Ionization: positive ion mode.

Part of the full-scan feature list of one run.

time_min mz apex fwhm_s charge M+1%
15.79 497.494 1.4e1 5 - -
15.79 105.958 1.0e1 4 - -
15.80 650.652 4.1e1 5 - -
15.80 614.555 3.4e1 5 - -
15.80 496.481 2.6e1 6 - -
15.80 686.667 2.6e1 4 1 55
15.80 142.996 2.0e1 6 - -
15.80 747.562 1.7e1 12 - -
15.80 341.269 1.3e1 7 - -
15.80 928.259 1.2e1 5 - -
15.80 352.200 8.5e0 3 - -
15.80 579.573 4.2e1 13 - -
15.80 658.628 3.8e1 15 - -
15.80 871.494 2.1e1 3 - -
15.80 528.413 1.3e1 4 - -
15.81 636.650 4.8e1 12 - -
15.81 660.654 3.3e1 7 - -
15.81 532.484 2.6e1 13 - -
15.81 569.582 2.5e1 4 - -
15.81 103.958 1.9e1 6 - -
15.81 517.439 1.2e1 5 - -
15.82 540.551 4.8e1 17 - -
15.82 607.593 4.3e1 8 - -
15.82 595.601 3.7e1 9 - -
15.82 512.525 3.3e1 7 - -
15.82 357.263 2.5e1 12 - -
15.82 584.604 2.4e1 5 - -
15.82 102.133 1.1e1 3 - -
15.83 665.666 2.4e1 3 - -
15.83 506.466 2.0e1 5 - -
15.83 183.968 1.4e1 2 - -
15.83 799.511 1.3e1 4 - -
15.83 755.678 1.2e1 5 - -
15.84 609.626 3.5e1 7 - -
15.84 546.499 2.9e1 3 - -
15.84 518.480 1.5e1 8 - -
15.85 631.598 3.5e1 5 - -
15.85 567.570 3.4e1 3 - -
15.85 339.348 2.9e1 5 - -
15.85 617.589 2.4e1 6 - -
